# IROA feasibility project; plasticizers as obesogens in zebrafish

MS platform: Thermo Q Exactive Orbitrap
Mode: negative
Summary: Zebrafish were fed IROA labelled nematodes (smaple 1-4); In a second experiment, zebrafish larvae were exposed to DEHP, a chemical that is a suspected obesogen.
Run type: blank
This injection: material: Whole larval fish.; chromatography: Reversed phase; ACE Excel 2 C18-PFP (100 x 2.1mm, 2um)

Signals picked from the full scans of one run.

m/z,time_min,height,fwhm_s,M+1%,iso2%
668.695,0.66,3.3e5,1,-,-
232.896,0.66,3.2e5,1,-,-
596.713,0.66,2.9e5,1,-,-
716.623,0.66,2.3e5,1,-,-
660.664,0.66,2.2e5,1,-,-
602.702,0.66,2.0e5,1,-,-
714.628,0.66,1.7e5,1,-,-
286.861,0.66,3.9e6,1,3,100
346.817,0.66,1.6e6,2,-,-
344.820,0.66,1.4e6,1,-,-
290.855,0.66,1.3e6,1,-,-
162.913,0.66,1.2e6,2,-,-
404.776,0.66,9.5e5,2,-,-
472.763,0.66,8.9e5,1,-,-
348.814,0.66,8.3e5,1,-,-
530.721,0.66,7.3e5,1,-,-
590.677,0.66,7.3e5,1,-,-
588.678,0.66,6.9e5,1,-,-
532.720,0.66,6.5e5,1,-,-
470.765,0.66,5.2e5,1,-,-
648.633,0.66,5.1e5,1,-,-
646.641,0.66,4.0e5,1,-,-
466.727,0.66,3.8e5,2,-,-
706.596,0.66,3.7e5,1,32,81
592.671,0.66,3.3e5,1,-,-
650.633,0.66,3.2e5,1,-,-
528.727,0.66,3.2e5,1,-,-
146.901,0.66,2.4e5,1,-,-
586.688,0.66,2.4e5,1,-,-
614.643,0.66,2.1e5,1,-,-
534.714,0.66,2.1e5,1,-,-
822.513,0.66,2.0e5,1,-,-
766.551,0.66,1.9e5,1,-,-
704.597,0.66,1.8e5,1,-,-
764.554,0.66,1.8e5,1,-,-
613.643,0.66,1.7e5,1,-,-
643.619,0.66,1.7e5,1,-,-
672.598,0.66,1.6e5,1,-,-
160.916,0.67,1.9e6,2,-,-
462.736,0.67,1.1e6,2,-,-
580.646,0.67,1.0e6,2,16,61
178.978,0.67,9.4e5,1,-,-
464.730,0.67,9.2e5,2,-,-
578.654,0.67,8.6e5,2,21,-
522.690,0.67,8.1e5,2,-,-
520.695,0.67,7.5e5,2,-,-
406.772,0.67,6.1e5,1,-,-
460.737,0.67,5.5e5,2,-,-
402.779,0.67,5.4e5,1,-,-
812.486,0.67,3.5e5,2,-,-
518.697,0.67,3.3e5,2,-,-
206.973,0.67,3.1e5,1,-,-
636.609,0.67,3.0e5,2,62,-
576.655,0.67,2.6e5,1,-,-
164.909,0.67,2.5e5,2,-,-
824.508,0.67,2.4e5,1,-,-
152.978,0.67,1.9e5,1,-,-
172.831,0.67,1.8e5,2,-,-
408.769,0.67,1.8e5,2,-,-
350.812,0.67,1.8e5,1,-,-
673.600,0.67,1.6e5,1,-,-
780.488,0.67,1.6e5,1,-,-
218.874,0.67,3.5e6,2,-,-
220.871,0.67,3.2e6,2,-,-
222.868,0.67,1.1e6,2,-,-
638.607,0.67,5.0e5,2,42,82
524.687,0.67,4.0e5,1,-,-
696.567,0.67,4.0e5,1,-,-
814.483,0.67,3.9e5,2,-,-
633.593,0.67,2.8e5,2,-,-
816.479,0.67,2.6e5,1,-,-
663.570,0.67,2.3e5,2,-,-
610.626,0.67,2.3e5,1,-,-
864.410,0.67,2.2e5,2,-,-
667.585,0.67,2.1e5,1,-,-
722.529,0.67,2.0e5,1,-,-
805.457,0.67,1.9e5,1,-,-
668.585,0.67,1.9e5,1,-,-
168.836,0.67,1.8e5,2,-,-
835.427,0.67,1.7e5,1,-,-
750.504,0.67,1.7e5,2,-,-
224.865,0.67,1.6e5,2,-,-
754.519,0.67,1.6e5,2,76,110
700.564,0.67,1.6e5,1,-,-
278.830,0.67,7.8e6,2,1,49
276.832,0.67,6.2e6,2,-,-
336.788,0.67,2.8e6,2,-,-
452.706,0.67,1.9e6,2,-,-
338.784,0.67,1.9e6,2,-,-
334.792,0.67,1.6e6,2,-,-
394.747,0.67,1.3e6,2,-,-
396.745,0.67,9.7e5,2,-,-
628.579,0.67,8.8e5,2,48,-
514.656,0.67,8.7e5,2,-,-
282.823,0.67,7.8e5,2,-,-
688.537,0.67,7.0e5,2,-,-
392.750,0.67,7.0e5,2,-,-
626.582,0.67,4.5e5,2,61,-
808.445,0.67,4.1e5,2,-,-
658.555,0.67,4.0e5,2,-,-
